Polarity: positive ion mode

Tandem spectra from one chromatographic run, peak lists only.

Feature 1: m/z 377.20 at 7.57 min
[105.070, 58]; [107.085, 59]; [109.065, 55]; [119.085, 51]; [133.101, 55]; [161.096, 52]; [299.163, 58]; [313.179, 82]; [341.174, 72]; [359.186, 100]

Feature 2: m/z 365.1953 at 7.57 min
[107.085, 34]; [171.117, 35]; [259.169, 35]; [277.179, 58]; [283.168, 38]; [287.163, 35]; [301.179, 54]; [329.174, 44]; [347.185, 90]; [365.195, 100]

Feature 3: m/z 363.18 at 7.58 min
[95.086, 20]; [145.101, 20]; [257.154, 20]; [281.153, 20]; [299.164, 28]; [317.175, 27]; [327.158, 24]; [331.154, 25]; [345.169, 43]; [363.178, 100]

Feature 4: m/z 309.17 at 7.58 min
[93.070, 73]; [95.085, 58]; [155.106, 79]; [214.159, 67]; [229.182, 52]; [231.138, 65]; [259.132, 57]; [277.143, 60]; [291.159, 85]; [309.169, 100]

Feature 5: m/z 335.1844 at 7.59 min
[107.085, 26]; [159.116, 30]; [243.138, 26]; [257.153, 30]; [271.169, 35]; [289.179, 25]; [299.163, 33]; [303.159, 31]; [317.174, 65]; [335.184, 100]

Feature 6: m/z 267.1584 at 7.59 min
[97.065, 31]; [161.096, 21]; [175.111, 25]; [189.127, 30]; [193.122, 39]; [207.138, 88]; [217.122, 51]; [235.132, 93]; [249.148, 22]; [267.158, 100]

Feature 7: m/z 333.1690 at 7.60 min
[119.085, 23]; [145.101, 21]; [157.101, 22]; [159.117, 24]; [269.153, 32]; [273.148, 22]; [287.163, 38]; [315.158, 46]; [315.195, 41]; [333.168, 100]

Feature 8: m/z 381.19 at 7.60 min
[95.049, 68]; [105.070, 55]; [109.065, 59]; [119.085, 62]; [133.101, 59]; [145.101, 61]; [161.096, 51]; [173.096, 100]; [363.180, 56]; [381.189, 75]

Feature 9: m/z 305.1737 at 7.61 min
[119.085, 21]; [145.101, 21]; [157.101, 24]; [171.116, 23]; [227.143, 22]; [241.158, 25]; [245.153, 31]; [259.168, 30]; [287.164, 67]; [305.173, 100]

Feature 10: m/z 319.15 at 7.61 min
[107.085, 22]; [157.101, 24]; [171.116, 25]; [213.127, 22]; [255.138, 26]; [259.133, 26]; [283.169, 24]; [301.143, 32]; [301.179, 44]; [319.152, 100]

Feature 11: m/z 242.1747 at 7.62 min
[81.070, 30]; [105.070, 19]; [119.085, 16]; [123.117, 20]; [147.117, 100]; [165.127, 58]; [175.111, 18]; [182.154, 43]; [193.122, 34]; [210.149, 28]

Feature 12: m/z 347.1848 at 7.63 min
[119.085, 22]; [133.101, 25]; [157.101, 23]; [269.153, 27]; [283.169, 28]; [301.179, 29]; [311.163, 28]; [315.118, 27]; [329.173, 50]; [347.183, 100]

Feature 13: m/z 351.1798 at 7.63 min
[93.070, 37]; [95.085, 40]; [107.085, 34]; [121.101, 33]; [171.117, 31]; [273.148, 44]; [287.164, 44]; [315.158, 42]; [333.169, 54]; [351.178, 100]

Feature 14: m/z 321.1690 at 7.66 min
[145.101, 23]; [173.096, 22]; [215.143, 21]; [243.137, 27]; [257.153, 31]; [261.148, 29]; [275.163, 27]; [285.148, 27]; [303.158, 61]; [321.168, 100]

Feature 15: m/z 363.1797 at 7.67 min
[119.085, 23]; [157.101, 24]; [271.168, 23]; [285.147, 30]; [299.163, 28]; [303.158, 24]; [317.174, 25]; [327.158, 32]; [345.169, 58]; [363.178, 100]

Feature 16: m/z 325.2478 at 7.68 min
[95.085, 3]; [109.101, 13]; [119.085, 4]; [137.096, 4]; [145.101, 3]; [154.122, 100]; [171.149, 64]; [247.132, 3]; [307.152, 3]; [325.247, 6]

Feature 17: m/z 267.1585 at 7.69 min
[93.070, 16]; [97.065, 30]; [123.080, 16]; [189.127, 24]; [193.122, 34]; [207.138, 100]; [217.122, 50]; [235.132, 93]; [249.148, 22]; [267.158, 97]

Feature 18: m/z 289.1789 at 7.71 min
[159.117, 22]; [173.096, 23]; [187.112, 31]; [213.127, 23]; [229.121, 21]; [229.158, 30]; [231.137, 24]; [243.138, 22]; [271.169, 77]; [289.179, 100]

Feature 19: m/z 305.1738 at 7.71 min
[119.085, 20]; [135.080, 22]; [145.101, 26]; [157.101, 22]; [171.116, 23]; [199.111, 21]; [245.153, 38]; [259.168, 25]; [287.164, 54]; [305.173, 100]

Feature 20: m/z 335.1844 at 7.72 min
[159.117, 34]; [243.138, 40]; [257.153, 50]; [271.169, 40]; [289.179, 36]; [299.163, 47]; [303.158, 34]; [317.174, 68]; [317.211, 42]; [335.184, 100]

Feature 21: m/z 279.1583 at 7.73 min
[159.117, 24]; [173.132, 25]; [187.111, 26]; [201.127, 28]; [219.102, 26]; [219.137, 32]; [233.153, 44]; [247.132, 25]; [261.148, 100]; [279.158, 90]

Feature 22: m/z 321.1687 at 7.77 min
[107.085, 15]; [133.101, 13]; [157.101, 14]; [173.132, 13]; [243.138, 20]; [257.153, 19]; [261.148, 19]; [275.164, 19]; [303.158, 32]; [321.168, 100]

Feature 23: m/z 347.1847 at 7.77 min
[107.085, 16]; [119.085, 16]; [187.148, 20]; [269.153, 18]; [283.169, 21]; [301.179, 19]; [311.163, 17]; [315.159, 17]; [329.174, 35]; [347.184, 100]

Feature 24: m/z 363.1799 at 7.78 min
[135.080, 24]; [157.101, 24]; [285.148, 26]; [299.164, 37]; [303.159, 24]; [317.174, 27]; [327.158, 28]; [345.169, 54]; [345.206, 32]; [363.178, 100]

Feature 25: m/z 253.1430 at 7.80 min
[109.101, 37]; [151.075, 51]; [175.111, 39]; [193.086, 89]; [193.122, 49]; [197.081, 48]; [207.138, 100]; [221.117, 72]; [235.132, 49]; [253.142, 99]

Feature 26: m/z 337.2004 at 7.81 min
[97.028, 23]; [151.075, 36]; [189.127, 18]; [207.137, 18]; [217.122, 16]; [235.132, 88]; [305.174, 15]; [319.153, 17]; [319.189, 18]; [337.200, 100]

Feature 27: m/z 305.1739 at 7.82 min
[109.065, 20]; [135.080, 21]; [151.075, 26]; [157.101, 22]; [227.143, 21]; [241.158, 18]; [245.153, 26]; [259.169, 28]; [287.164, 51]; [305.174, 100]

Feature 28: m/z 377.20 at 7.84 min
[93.070, 51]; [107.085, 53]; [119.085, 49]; [133.101, 49]; [145.101, 53]; [299.163, 51]; [313.179, 52]; [341.174, 55]; [345.169, 59]; [359.185, 100]

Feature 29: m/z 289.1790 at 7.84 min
[109.065, 50]; [145.101, 30]; [151.075, 86]; [187.111, 26]; [229.158, 28]; [231.138, 27]; [243.138, 29]; [271.133, 28]; [271.169, 53]; [289.179, 100]

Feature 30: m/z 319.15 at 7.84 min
[157.101, 19]; [171.117, 26]; [213.127, 21]; [223.148, 19]; [259.133, 21]; [273.182, 18]; [283.169, 28]; [301.143, 28]; [301.179, 36]; [319.153, 100]

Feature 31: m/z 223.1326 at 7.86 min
[85.028, 39]; [107.085, 60]; [109.101, 42]; [125.096, 45]; [145.101, 34]; [149.023, 43]; [149.096, 34]; [163.112, 69]; [205.122, 60]; [223.132, 100]

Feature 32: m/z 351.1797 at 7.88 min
[119.085, 29]; [135.080, 29]; [157.101, 30]; [171.116, 29]; [255.137, 32]; [273.148, 33]; [287.163, 43]; [315.158, 33]; [333.169, 42]; [351.178, 100]

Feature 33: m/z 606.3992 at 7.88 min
[122.096, 8]; [127.039, 3]; [140.107, 92]; [145.049, 8]; [207.068, 2]; [448.306, 2]; [546.377, 8]; [570.381, 2]; [588.389, 12]; [606.400, 100]

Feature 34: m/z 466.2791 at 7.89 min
[84.044, 11]; [102.055, 16]; [119.085, 5]; [124.076, 8]; [142.086, 8]; [222.149, 4]; [234.149, 11]; [431.201, 5]; [448.269, 100]; [466.281, 68]

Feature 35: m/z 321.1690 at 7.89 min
[89.060, 15]; [145.101, 15]; [159.117, 15]; [187.111, 15]; [243.137, 15]; [257.153, 20]; [261.148, 18]; [275.164, 17]; [303.158, 27]; [321.167, 100]

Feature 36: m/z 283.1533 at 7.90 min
[107.085, 52]; [125.096, 100]; [139.075, 26]; [141.054, 26]; [149.060, 39]; [155.106, 40]; [181.122, 45]; [191.106, 26]; [205.122, 44]; [223.132, 92]

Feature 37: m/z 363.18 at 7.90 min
[107.085, 21]; [109.065, 23]; [119.085, 21]; [159.117, 20]; [271.169, 25]; [285.148, 29]; [299.163, 28]; [317.173, 22]; [345.169, 48]; [363.178, 100]

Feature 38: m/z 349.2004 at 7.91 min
[119.085, 36]; [133.101, 42]; [151.075, 57]; [229.121, 35]; [271.133, 35]; [285.184, 47]; [313.179, 46]; [331.153, 41]; [331.189, 79]; [349.200, 100]

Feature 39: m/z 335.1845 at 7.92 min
[119.085, 35]; [145.101, 29]; [171.116, 29]; [233.117, 47]; [243.137, 30]; [257.153, 30]; [271.169, 35]; [317.174, 60]; [317.211, 45]; [335.184, 100]

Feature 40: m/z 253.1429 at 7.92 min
[107.085, 36]; [127.039, 54]; [133.101, 27]; [135.080, 25]; [175.111, 42]; [193.122, 38]; [211.132, 93]; [221.117, 26]; [235.132, 42]; [253.142, 100]

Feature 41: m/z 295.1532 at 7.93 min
[85.065, 40]; [133.101, 33]; [197.080, 100]; [203.106, 42]; [217.122, 51]; [235.132, 39]; [245.117, 55]; [263.127, 59]; [277.143, 45]; [295.153, 64]

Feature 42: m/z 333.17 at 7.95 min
[107.085, 20]; [119.085, 18]; [213.127, 19]; [269.153, 20]; [283.169, 24]; [287.164, 41]; [301.179, 26]; [315.158, 31]; [315.195, 25]; [333.168, 100]

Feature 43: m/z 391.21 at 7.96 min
[81.070, 21]; [95.085, 19]; [107.085, 27]; [121.101, 22]; [149.023, 100]; [157.101, 20]; [171.116, 21]; [173.096, 20]; [373.201, 26]; [391.210, 75]

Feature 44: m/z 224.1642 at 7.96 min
[124.075, 1]; [136.075, 2]; [150.091, 3]; [152.107, 4]; [163.099, 3]; [164.107, 20]; [178.122, 4]; [180.138, 1]; [206.154, 64]; [224.164, 100]

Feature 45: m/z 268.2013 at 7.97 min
[83.049, 41]; [142.097, 41]; [186.160, 100]; [268.202, 16]

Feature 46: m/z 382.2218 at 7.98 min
[83.049, 13]; [89.060, 14]; [273.184, 20]; [291.195, 17]; [301.179, 25]; [319.190, 21]; [329.174, 13]; [347.185, 100]; [347.277, 13]; [365.196, 53]

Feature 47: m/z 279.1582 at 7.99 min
[119.085, 26]; [145.101, 26]; [173.132, 28]; [201.127, 27]; [219.103, 29]; [219.138, 40]; [233.154, 38]; [247.132, 33]; [261.148, 71]; [279.158, 100]

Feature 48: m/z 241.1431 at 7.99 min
[107.085, 40]; [121.101, 100]; [125.096, 44]; [135.117, 95]; [163.112, 55]; [177.127, 27]; [181.122, 50]; [205.122, 56]; [223.132, 40]; [241.142, 63]

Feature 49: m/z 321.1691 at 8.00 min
[107.085, 29]; [145.101, 29]; [187.112, 29]; [215.143, 29]; [243.137, 38]; [257.153, 38]; [261.148, 36]; [275.164, 32]; [303.158, 52]; [321.169, 100]

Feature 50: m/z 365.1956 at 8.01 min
[147.117, 39]; [157.101, 32]; [273.184, 42]; [283.168, 31]; [291.196, 32]; [301.179, 66]; [319.190, 33]; [329.174, 30]; [347.185, 100]; [365.195, 65]

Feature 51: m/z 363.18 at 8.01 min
[119.085, 28]; [171.116, 21]; [271.169, 27]; [285.147, 25]; [299.163, 32]; [317.174, 26]; [327.158, 24]; [345.169, 50]; [345.206, 23]; [363.178, 100]

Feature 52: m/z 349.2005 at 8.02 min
[119.085, 25]; [133.101, 26]; [151.075, 35]; [171.117, 26]; [271.168, 28]; [285.184, 35]; [313.179, 49]; [331.153, 28]; [331.190, 60]; [349.200, 100]

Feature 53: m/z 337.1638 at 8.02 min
[107.085, 37]; [119.085, 36]; [151.075, 35]; [199.112, 36]; [259.132, 37]; [301.178, 40]; [305.137, 39]; [319.153, 39]; [319.190, 48]; [337.162, 100]

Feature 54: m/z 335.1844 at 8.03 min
[119.085, 36]; [133.101, 32]; [159.117, 32]; [171.116, 33]; [173.132, 33]; [243.065, 39]; [289.178, 33]; [317.174, 56]; [317.211, 47]; [335.184, 100]

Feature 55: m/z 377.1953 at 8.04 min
[81.070, 65]; [119.085, 23]; [123.080, 22]; [133.101, 22]; [145.101, 22]; [299.163, 25]; [327.158, 22]; [345.168, 25]; [359.185, 38]; [377.194, 100]

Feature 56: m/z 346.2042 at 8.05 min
[110.060, 33]; [128.070, 20]; [135.117, 5]; [158.063, 31]; [159.047, 8]; [176.074, 100]; [194.084, 67]; [298.200, 41]; [328.193, 20]; [346.204, 48]

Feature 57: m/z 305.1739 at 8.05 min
[109.065, 28]; [133.101, 19]; [157.101, 25]; [159.117, 18]; [227.143, 22]; [245.116, 21]; [245.153, 27]; [259.168, 28]; [287.164, 47]; [305.174, 100]

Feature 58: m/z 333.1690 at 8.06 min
[107.085, 22]; [157.101, 21]; [159.117, 21]; [171.116, 24]; [269.153, 21]; [273.148, 20]; [287.164, 33]; [315.158, 41]; [315.195, 39]; [333.168, 100]

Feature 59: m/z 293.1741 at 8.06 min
[95.085, 37]; [119.085, 42]; [131.085, 36]; [145.101, 39]; [159.117, 41]; [173.096, 43]; [187.111, 40]; [233.117, 42]; [275.164, 60]; [293.174, 100]

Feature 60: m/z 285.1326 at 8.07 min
[105.070, 14]; [147.080, 15]; [151.075, 22]; [165.091, 17]; [179.070, 100]; [193.086, 41]; [221.081, 33]; [225.111, 90]; [239.091, 21]; [253.107, 77]

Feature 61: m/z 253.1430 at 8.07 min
[87.080, 40]; [175.111, 42]; [179.070, 58]; [193.086, 39]; [193.122, 37]; [197.081, 50]; [207.138, 76]; [225.112, 41]; [235.132, 50]; [253.142, 100]

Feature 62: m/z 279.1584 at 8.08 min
[97.065, 25]; [113.096, 41]; [155.106, 100]; [159.117, 27]; [173.132, 24]; [201.127, 25]; [219.138, 40]; [233.153, 35]; [261.147, 45]; [279.158, 66]

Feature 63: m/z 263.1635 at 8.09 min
[119.085, 12]; [147.080, 12]; [157.101, 9]; [161.096, 15]; [189.091, 11]; [203.106, 12]; [203.143, 13]; [245.116, 10]; [245.153, 17]; [263.163, 100]

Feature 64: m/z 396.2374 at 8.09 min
[83.049, 100]; [95.049, 19]; [95.085, 21]; [107.085, 17]; [115.075, 15]; [121.101, 16]; [123.080, 19]; [165.091, 39]; [179.143, 29]; [347.148, 18]

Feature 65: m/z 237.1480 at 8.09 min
[107.085, 6]; [109.101, 6]; [121.065, 17]; [159.117, 8]; [163.112, 8]; [177.092, 7]; [177.127, 93]; [205.122, 100]; [219.138, 7]; [237.148, 17]

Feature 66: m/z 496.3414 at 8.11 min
[154.122, 6]; [180.138, 6]; [182.154, 100]; [195.162, 11]; [208.169, 6]; [222.185, 11]; [354.279, 6]; [369.302, 6]; [478.331, 9]; [496.342, 86]

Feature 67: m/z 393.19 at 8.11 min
[95.085, 34]; [105.070, 38]; [107.085, 35]; [119.085, 36]; [123.081, 40]; [157.101, 37]; [159.117, 33]; [361.162, 31]; [375.177, 45]; [393.186, 100]

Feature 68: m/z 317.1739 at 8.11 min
[93.070, 17]; [119.085, 19]; [157.101, 18]; [161.096, 35]; [173.096, 20]; [239.143, 16]; [257.153, 26]; [271.169, 32]; [299.163, 45]; [317.174, 100]

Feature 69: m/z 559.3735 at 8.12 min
[81.070, 2]; [93.070, 4]; [105.070, 2]; [107.086, 2]; [119.086, 2]; [121.101, 2]; [145.101, 2]; [170.154, 2]; [541.363, 19]; [559.374, 100]

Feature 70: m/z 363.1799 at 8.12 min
[107.085, 30]; [109.065, 28]; [119.085, 28]; [271.169, 25]; [285.148, 28]; [299.163, 33]; [317.174, 32]; [345.169, 47]; [345.206, 25]; [363.178, 100]

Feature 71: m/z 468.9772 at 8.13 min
[101.060, 5]; [146.073, 2]; [168.005, 2]; [169.013, 14]; [174.067, 28]; [175.075, 10]; [186.016, 3]; [300.972, 2]; [326.951, 2]; [468.977, 100]

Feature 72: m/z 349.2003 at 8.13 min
[107.085, 24]; [109.065, 23]; [135.080, 22]; [159.117, 25]; [271.169, 26]; [285.184, 32]; [313.179, 32]; [331.153, 25]; [331.189, 44]; [349.200, 100]

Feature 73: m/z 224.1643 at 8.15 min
[110.060, 2]; [136.075, 2]; [138.091, 6]; [150.091, 3]; [152.107, 4]; [163.099, 4]; [164.107, 24]; [178.122, 5]; [206.154, 76]; [224.164, 100]

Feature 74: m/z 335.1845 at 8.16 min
[109.065, 27]; [119.085, 31]; [145.101, 28]; [243.137, 32]; [257.153, 36]; [271.169, 38]; [289.179, 29]; [303.158, 32]; [317.174, 64]; [335.184, 100]

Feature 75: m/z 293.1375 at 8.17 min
[159.117, 37]; [187.111, 39]; [201.090, 37]; [215.106, 78]; [233.117, 72]; [243.101, 73]; [261.112, 100]; [275.127, 46]; [275.164, 37]; [293.137, 82]

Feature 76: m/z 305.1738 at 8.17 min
[109.065, 20]; [119.085, 19]; [145.101, 24]; [157.101, 21]; [203.106, 26]; [245.153, 30]; [259.169, 27]; [269.153, 20]; [287.163, 51]; [305.173, 100]

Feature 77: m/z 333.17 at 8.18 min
[119.085, 22]; [157.101, 23]; [159.117, 21]; [171.116, 21]; [227.143, 22]; [269.153, 23]; [287.164, 26]; [315.158, 40]; [315.195, 36]; [333.168, 100]

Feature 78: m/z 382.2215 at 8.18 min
[101.060, 100]; [115.075, 43]; [287.163, 29]; [301.179, 46]; [315.158, 35]; [319.190, 38]; [329.174, 40]; [333.169, 67]; [347.185, 81]; [365.195, 49]

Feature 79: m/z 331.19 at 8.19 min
[107.085, 18]; [133.101, 15]; [145.101, 15]; [157.101, 16]; [171.117, 17]; [285.185, 24]; [295.169, 15]; [313.142, 18]; [313.179, 41]; [331.189, 100]

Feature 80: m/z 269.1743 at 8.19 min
[107.085, 7]; [135.080, 7]; [149.096, 7]; [149.132, 7]; [165.127, 15]; [191.143, 15]; [195.101, 10]; [209.117, 7]; [209.153, 100]; [251.164, 45]

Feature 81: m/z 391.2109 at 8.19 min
[95.085, 18]; [109.065, 18]; [119.085, 19]; [145.101, 19]; [149.023, 100]; [327.195, 19]; [355.190, 21]; [359.147, 17]; [373.201, 40]; [391.210, 83]

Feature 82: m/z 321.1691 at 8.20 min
[119.085, 31]; [187.111, 27]; [201.127, 30]; [229.122, 26]; [243.138, 42]; [257.153, 31]; [261.148, 39]; [275.164, 37]; [303.158, 65]; [321.169, 100]

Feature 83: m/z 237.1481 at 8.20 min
[107.085, 28]; [149.132, 32]; [159.117, 31]; [177.091, 35]; [177.127, 45]; [179.106, 57]; [191.143, 76]; [195.138, 37]; [219.138, 85]; [237.148, 100]

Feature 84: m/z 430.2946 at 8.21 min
[81.033, 13]; [93.070, 15]; [95.049, 19]; [96.081, 97]; [107.085, 12]; [109.065, 17]; [112.075, 94]; [119.085, 11]; [121.065, 13]; [430.294, 100]

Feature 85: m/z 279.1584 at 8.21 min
[145.101, 31]; [159.117, 38]; [173.132, 30]; [187.111, 34]; [201.127, 31]; [219.137, 42]; [233.153, 42]; [247.132, 33]; [261.147, 71]; [279.159, 100]

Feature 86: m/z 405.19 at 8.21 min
[81.070, 19]; [95.049, 19]; [107.085, 18]; [109.065, 21]; [121.064, 18]; [121.101, 22]; [145.101, 18]; [171.117, 18]; [387.175, 29]; [405.187, 100]

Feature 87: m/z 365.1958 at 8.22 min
[107.085, 30]; [109.065, 29]; [119.085, 28]; [135.080, 28]; [145.101, 27]; [287.163, 30]; [301.179, 28]; [315.158, 26]; [347.185, 52]; [365.194, 100]

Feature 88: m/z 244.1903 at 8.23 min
[81.070, 6]; [83.086, 8]; [93.070, 6]; [107.085, 6]; [149.132, 27]; [159.117, 6]; [166.159, 19]; [167.143, 13]; [184.169, 5]; [212.164, 100]

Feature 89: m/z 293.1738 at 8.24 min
[133.101, 39]; [149.096, 39]; [159.117, 39]; [173.096, 42]; [187.112, 43]; [215.106, 42]; [215.142, 42]; [233.117, 44]; [275.164, 77]; [293.174, 100]

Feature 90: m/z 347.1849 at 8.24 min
[107.085, 20]; [119.085, 18]; [133.101, 19]; [269.153, 23]; [283.168, 25]; [287.164, 22]; [301.178, 25]; [311.163, 25]; [329.174, 45]; [347.184, 100]

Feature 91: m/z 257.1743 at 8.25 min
[81.070, 85]; [85.065, 31]; [91.054, 11]; [95.085, 91]; [105.070, 12]; [119.085, 14]; [147.117, 33]; [165.127, 22]; [183.138, 10]; [257.174, 100]

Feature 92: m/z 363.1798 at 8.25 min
[95.085, 21]; [107.085, 22]; [159.117, 21]; [271.168, 21]; [285.148, 26]; [299.163, 22]; [327.195, 20]; [331.153, 21]; [345.169, 34]; [363.178, 100]

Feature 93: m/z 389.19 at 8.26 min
[95.086, 14]; [107.085, 16]; [109.064, 14]; [119.085, 16]; [133.101, 14]; [135.080, 14]; [325.179, 14]; [343.190, 16]; [371.184, 25]; [389.194, 100]

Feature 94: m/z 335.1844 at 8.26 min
[107.085, 26]; [109.065, 24]; [119.086, 27]; [159.117, 24]; [187.112, 27]; [257.153, 27]; [271.169, 30]; [303.159, 55]; [317.174, 50]; [335.184, 100]

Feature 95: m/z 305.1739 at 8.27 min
[109.065, 21]; [119.085, 26]; [133.101, 20]; [145.101, 22]; [157.101, 24]; [159.117, 26]; [245.153, 33]; [259.169, 34]; [287.164, 62]; [305.174, 100]

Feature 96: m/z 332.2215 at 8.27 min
[85.065, 100]; [114.091, 2]; [205.122, 2]; [209.081, 3]; [230.154, 16]; [231.138, 3]; [248.164, 62]; [290.211, 2]; [314.212, 5]; [332.222, 87]

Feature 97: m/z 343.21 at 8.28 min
[93.070, 9]; [105.070, 9]; [107.085, 9]; [119.085, 9]; [145.101, 8]; [159.080, 8]; [159.117, 8]; [173.096, 10]; [177.091, 9]; [343.208, 100]

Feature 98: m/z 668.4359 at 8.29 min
[88.039, 31]; [107.085, 9]; [111.080, 8]; [119.085, 7]; [121.101, 11]; [155.106, 7]; [280.189, 7]; [298.201, 9]; [650.425, 17]; [668.437, 100]

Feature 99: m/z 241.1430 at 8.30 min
[107.085, 34]; [121.101, 100]; [125.096, 38]; [135.117, 92]; [163.111, 51]; [177.127, 24]; [181.122, 38]; [205.122, 52]; [223.132, 40]; [241.142, 60]

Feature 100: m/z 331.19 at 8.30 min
[107.085, 13]; [111.044, 13]; [119.085, 14]; [143.085, 12]; [145.101, 16]; [157.101, 14]; [159.116, 12]; [285.184, 15]; [313.179, 35]; [331.189, 100]

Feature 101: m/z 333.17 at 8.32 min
[85.065, 47]; [107.085, 25]; [109.101, 33]; [119.085, 24]; [133.101, 24]; [157.101, 24]; [269.153, 24]; [315.158, 39]; [315.195, 40]; [333.167, 100]

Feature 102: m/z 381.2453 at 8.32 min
[81.070, 20]; [93.070, 23]; [95.085, 17]; [107.085, 18]; [119.085, 19]; [121.101, 17]; [133.101, 15]; [145.101, 15]; [177.127, 14]; [381.246, 100]

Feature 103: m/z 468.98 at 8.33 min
[146.072, 1]; [168.005, 2]; [169.013, 14]; [174.067, 27]; [175.075, 10]; [186.016, 3]; [300.972, 2]; [326.951, 2]; [327.048, 1]; [468.977, 100]

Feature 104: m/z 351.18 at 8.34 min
[107.085, 67]; [109.065, 56]; [145.101, 63]; [273.148, 61]; [287.200, 85]; [315.194, 75]; [319.153, 62]; [333.169, 71]; [333.205, 59]; [351.183, 100]

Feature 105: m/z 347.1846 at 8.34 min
[107.085, 24]; [119.085, 19]; [145.101, 20]; [269.153, 21]; [283.169, 26]; [287.164, 24]; [301.179, 19]; [311.163, 22]; [329.174, 45]; [347.184, 100]

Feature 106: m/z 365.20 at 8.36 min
[81.070, 65]; [93.070, 77]; [105.070, 66]; [107.085, 82]; [119.085, 73]; [133.101, 100]; [145.101, 66]; [159.117, 63]; [333.168, 65]; [347.185, 95]

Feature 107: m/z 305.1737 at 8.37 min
[97.065, 22]; [107.085, 22]; [109.065, 27]; [119.085, 23]; [159.117, 24]; [171.116, 22]; [245.153, 33]; [259.168, 29]; [287.163, 74]; [305.174, 100]

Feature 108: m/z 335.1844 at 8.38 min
[107.085, 21]; [133.101, 21]; [145.101, 22]; [257.153, 23]; [271.169, 25]; [299.163, 20]; [303.158, 32]; [317.174, 37]; [317.211, 21]; [335.183, 100]

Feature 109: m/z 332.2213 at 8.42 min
[85.065, 74]; [114.091, 1]; [145.101, 2]; [162.127, 7]; [230.153, 10]; [248.164, 100]; [286.182, 2]; [290.212, 2]; [314.210, 7]; [332.221, 90]

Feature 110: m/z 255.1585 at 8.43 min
[107.085, 19]; [109.101, 20]; [135.080, 15]; [137.096, 15]; [139.075, 15]; [153.091, 16]; [181.122, 13]; [195.138, 100]; [223.132, 13]; [255.159, 26]

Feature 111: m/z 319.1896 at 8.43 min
[145.101, 25]; [157.101, 27]; [179.070, 31]; [213.127, 24]; [259.132, 24]; [273.184, 27]; [287.163, 26]; [301.143, 24]; [301.179, 67]; [319.189, 100]

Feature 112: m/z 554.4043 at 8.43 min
[95.085, 7]; [156.102, 11]; [238.180, 8]; [312.216, 12]; [444.346, 8]; [462.357, 8]; [500.372, 6]; [518.383, 16]; [536.394, 21]; [554.404, 100]

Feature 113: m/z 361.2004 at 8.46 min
[95.085, 13]; [107.085, 13]; [127.039, 38]; [145.101, 15]; [269.153, 15]; [283.169, 13]; [315.194, 14]; [329.174, 21]; [343.190, 18]; [361.199, 100]

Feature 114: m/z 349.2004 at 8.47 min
[107.085, 37]; [109.065, 36]; [109.101, 33]; [135.080, 36]; [157.101, 39]; [271.169, 43]; [285.184, 39]; [313.179, 42]; [331.190, 59]; [349.200, 100]

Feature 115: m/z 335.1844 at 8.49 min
[95.085, 24]; [107.085, 25]; [119.085, 23]; [133.101, 24]; [145.101, 26]; [257.153, 30]; [271.169, 29]; [303.159, 36]; [317.174, 39]; [335.184, 100]

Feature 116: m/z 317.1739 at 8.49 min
[111.044, 19]; [119.085, 19]; [157.101, 19]; [197.132, 19]; [239.143, 18]; [257.153, 21]; [271.169, 27]; [285.148, 36]; [299.163, 35]; [317.173, 100]

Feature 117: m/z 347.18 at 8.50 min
[81.070, 21]; [95.085, 27]; [109.101, 21]; [171.117, 19]; [283.169, 20]; [287.164, 23]; [301.179, 23]; [311.163, 20]; [329.174, 38]; [347.184, 100]

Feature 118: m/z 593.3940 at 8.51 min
[214.159, 38]; [228.176, 3]; [229.182, 13]; [256.205, 13]; [324.269, 4]; [461.351, 10]; [513.384, 3]; [531.393, 5]; [575.387, 6]; [593.395, 100]
